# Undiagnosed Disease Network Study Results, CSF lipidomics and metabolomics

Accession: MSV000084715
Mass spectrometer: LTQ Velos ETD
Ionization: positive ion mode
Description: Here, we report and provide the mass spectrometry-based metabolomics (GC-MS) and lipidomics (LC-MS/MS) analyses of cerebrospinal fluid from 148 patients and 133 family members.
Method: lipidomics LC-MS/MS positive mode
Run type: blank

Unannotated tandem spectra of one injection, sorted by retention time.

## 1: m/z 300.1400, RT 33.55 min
tall, > 33 % at m/z 282.3141, 300.1382.
medium, 8–33 % at m/z 121.0627, 168.0034, 237.1983, 239.9713, 240.9518, 254.1763, 283.1917.
short, ≤ 8 % at m/z 72.0001, 123.0262, 170.9229, 215.2250, 235.8362.

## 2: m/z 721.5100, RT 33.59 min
tall, > 33 % at m/z 123.0409, 137.0569, 181.0845, 195.0993, 197.0787, 271.1154, 357.1461, 371.1628, 385.1805, 595.3397, 661.4238.
medium, 8–33 % at m/z 255.1194, 358.1466, 372.1595.

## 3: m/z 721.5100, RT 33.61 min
tall, > 33 % at m/z 721.5082.
medium, 8–33 % at m/z 591.3470, 595.3605, 633.3733, 636.1710, 661.5542, 663.3602, 702.5688, 703.6090, 704.6289.
short, ≤ 8 % at m/z 585.2493, 645.5392, 660.8645, 685.5526.

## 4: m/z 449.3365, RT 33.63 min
tall, > 33 % at m/z 123.0419, 123.0811, 123.1160, 193.0826, 209.1534, 218.8482, 277.1424, 335.1825, 337.2330, 361.3061, 387.3107, 389.2405, 431.3148, 436.9208.

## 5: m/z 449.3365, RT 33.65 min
tall, > 33 % at m/z 389.2820, 431.3374.
medium, 8–33 % at m/z 277.3072, 313.0682, 349.2036, 361.3691, 363.2534, 367.2800, 375.3166, 387.2986, 391.2888, 432.2763, 440.2778.
short, ≤ 8 % at m/z 413.3875.

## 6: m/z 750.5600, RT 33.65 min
tall, > 33 % at m/z 118.0879, 152.0143, 282.7054, 323.7984, 357.1489, 369.8986, 393.4048, 445.7585, 478.2039, 490.9258, 495.9137, 530.9678, 537.9153, 750.5646.

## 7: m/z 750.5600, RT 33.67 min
tall, > 33 % at m/z 665.1559, 690.6951, 692.3002, 732.4808, 733.6157, 750.5665.
medium, 8–33 % at m/z 614.2246, 614.9960, 663.5253, 666.2502, 693.2435, 704.7562, 715.4415, 731.7570.

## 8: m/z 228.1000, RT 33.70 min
tall, > 33 % at m/z 168.1244, 170.1740, 186.0840, 192.1696, 210.1241, 211.2079.
medium, 8–33 % at m/z 111.0907, 114.1252, 123.0524, 156.1057, 182.2065, 187.1071, 193.2293, 200.1201.

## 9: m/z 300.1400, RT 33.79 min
tall, > 33 % at m/z 114.0229, 124.1522, 207.2380, 226.2101, 242.2991, 266.2569, 283.3515.
medium, 8–33 % at m/z 83.0030, 95.1111, 152.1213, 204.2416, 213.1944, 228.2163, 240.1379.

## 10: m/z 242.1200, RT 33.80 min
tall, > 33 % at m/z 181.9781, 224.1046.
medium, 8–33 % at m/z 98.1013, 142.1193, 169.0302, 183.0363, 184.0485, 196.2140, 199.8423, 223.1769, 224.9884.
short, ≤ 8 % at m/z 153.0972, 159.9807, 212.0882.

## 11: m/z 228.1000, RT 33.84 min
tall, > 33 % at m/z 167.9671, 168.9747, 169.9888, 182.1389, 187.0040, 192.1861, 210.1219, 211.1523.
medium, 8–33 % at m/z 112.0709, 140.1161, 142.1437, 156.1192, 175.1732, 200.1225.

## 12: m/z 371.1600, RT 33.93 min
tall, > 33 % at m/z 147.0507, 259.2078, 268.3358, 283.1200, 288.9904, 297.2604, 311.1440, 313.2304, 353.1623, 355.0965.
medium, 8–33 % at m/z 122.9500, 129.1526, 241.0250, 255.1280.

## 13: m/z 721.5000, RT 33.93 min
tall, > 33 % at m/z 123.0417, 137.0574, 181.0830, 195.0994, 197.0784, 211.0948, 237.1084, 357.1454, 371.1628, 372.1640, 385.1770, 595.3311.
medium, 8–33 % at m/z 255.1184, 373.1549.

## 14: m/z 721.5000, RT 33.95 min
tall, > 33 % at m/z 585.0672, 591.2336, 595.3101, 636.2301, 647.2297, 661.4011, 663.3104, 703.5220.
medium, 8–33 % at m/z 387.1366, 531.1631, 547.4103, 633.3571, 636.9890, 704.5425.

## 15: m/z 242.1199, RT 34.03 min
tall, > 33 % at m/z 181.9781, 200.0146, 224.0757, 225.1073.
medium, 8–33 % at m/z 98.0827, 123.0282, 137.0135, 164.1424, 169.0433, 182.9615, 184.0263, 196.1510, 206.0193.
short, ≤ 8 % at m/z 111.0363.

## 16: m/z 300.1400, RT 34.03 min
tall, > 33 % at m/z 137.0664, 195.1194, 240.2101, 245.0123, 282.1487, 283.2352.
medium, 8–33 % at m/z 111.0032, 121.0101, 139.0999, 152.0144, 223.2697, 237.1109, 238.3025, 243.2730.

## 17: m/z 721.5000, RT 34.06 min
tall, > 33 % at m/z 123.0416, 137.0577, 181.0846, 195.0990, 197.0777, 211.0934, 255.1216, 327.1700, 357.1452, 371.1629, 372.1673, 595.3270, 605.3806.
medium, 8–33 % at m/z 385.1799.

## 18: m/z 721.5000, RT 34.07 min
tall, > 33 % at m/z 661.4575, 703.6105, 721.4990.
medium, 8–33 % at m/z 585.2665, 591.3572, 595.3878, 636.4638, 663.5161, 685.6467, 702.5674, 704.5668.
short, ≤ 8 % at m/z 633.4196, 686.4956, 687.4437.
